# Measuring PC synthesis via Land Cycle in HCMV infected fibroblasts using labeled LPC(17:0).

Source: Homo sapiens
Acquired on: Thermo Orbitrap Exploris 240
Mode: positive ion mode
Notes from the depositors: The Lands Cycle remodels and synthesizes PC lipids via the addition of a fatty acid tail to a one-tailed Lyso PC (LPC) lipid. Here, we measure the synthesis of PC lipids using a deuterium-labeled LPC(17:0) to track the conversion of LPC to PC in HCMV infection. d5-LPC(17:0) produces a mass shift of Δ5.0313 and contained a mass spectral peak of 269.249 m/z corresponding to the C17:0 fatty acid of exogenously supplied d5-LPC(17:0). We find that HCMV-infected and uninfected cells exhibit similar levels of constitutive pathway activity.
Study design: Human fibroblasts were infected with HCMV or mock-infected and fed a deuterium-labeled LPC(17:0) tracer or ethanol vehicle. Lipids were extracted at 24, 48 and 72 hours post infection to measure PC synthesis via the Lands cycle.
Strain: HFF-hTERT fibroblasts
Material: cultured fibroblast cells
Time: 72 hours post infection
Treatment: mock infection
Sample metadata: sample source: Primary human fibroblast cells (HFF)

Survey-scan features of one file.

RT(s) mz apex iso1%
758 892.868 4.9e4 -
758 681.483 4.5e4 -
759 1317.115 1.2e5 -
759 489.415 9.0e4 -
759 959.802 7.5e4 -
759 902.728 7.1e4 -
759 1401.208 5.8e4 -
759 897.729 5.4e4 -
759 934.842 4.5e4 -
761 954.847 3.5e5 73
761 402.208 4.4e4 -
762 933.902 2.6e5 35
762 914.817 1.9e5 67
762 1038.941 1.6e5 74
762 1870.503 1.2e5 116
762 944.268 6.6e4 170
762 768.707 6.0e4 -
762 746.680 5.9e4 -
762 878.728 5.1e4 -
762 831.778 4.3e4 -
762 925.761 3.1e5 71
762 720.410 5.0e4 -
762 960.806 4.8e4 -
763 754.743 2.5e5 61
763 670.649 1.2e5 49
763 626.233 4.7e4 -
764 853.761 3.0e5 58
764 955.941 2.7e5 84
764 894.883 8.8e4 -
764 941.926 7.3e4 -
764 835.237 4.5e4 -
764 762.216 4.5e4 -
765 932.899 4.0e5 -
765 937.898 3.9e5 -
765 908.863 3.1e5 -
765 887.745 1.9e5 56
765 1026.941 1.6e5 -
765 922.880 1.2e5 -
765 579.535 7.7e4 -
765 886.821 7.5e4 -
765 890.853 5.2e4 -
766 942.847 3.1e5 70
766 661.493 5.5e4 -
766 769.673 5.3e4 -
766 470.223 4.8e4 -
767 701.620 4.2e5 55
767 696.665 2.5e5 53
767 717.594 6.1e4 -
767 780.758 2.7e5 56
767 935.802 2.4e5 69
767 1027.945 1.1e5 40
767 947.803 7.2e4 76
767 1020.975 4.9e4 -
767 532.448 4.5e4 -
768 841.761 2.8e5 53
768 874.821 1.2e5 55
768 563.540 7.3e4 41
768 878.852 6.6e4 -
768 951.777 5.7e4 -
768 879.777 5.6e4 -
769 897.863 4.4e5 61
770 897.787 4.4e5 -
770 981.957 2.6e5 70
770 1016.948 1.6e5 39
770 958.914 8.7e4 68
770 967.941 6.6e4 -
770 1019.972 4.6e4 -
770 707.355 4.4e4 -
771 968.863 1.2e5 80
771 906.883 1.1e5 65
771 913.761 8.7e4 85
771 1429.240 6.6e4 -
771 936.882 6.6e4 -
771 879.855 4.8e4 -
772 1351.105 4.4e4 -
773 923.879 2.1e5 50
773 1007.972 1.3e5 55
773 1944.522 6.8e4 -
773 980.277 6.0e4 158
773 1052.957 4.8e4 -
773 1946.522 4.8e4 -
774 722.680 9.6e4 48
774 806.774 7.6e4 67
774 727.636 7.1e4 -
775 1345.147 1.8e5 89
775 923.802 1.6e5 81
776 1002.941 3.7e5 79
776 867.776 2.0e5 59
776 829.761 1.2e5 58
776 862.821 3.6e5 61
776 946.915 3.4e5 68
776 824.806 2.1e5 47
776 908.899 2.0e5 70
776 1040.957 2.0e5 80
776 885.863 1.1e5 -
776 961.818 9.1e4 66
776 969.957 8.6e4 44
776 551.540 7.4e4 -
776 1430.244 6.7e4 -
776 912.837 5.0e4 -
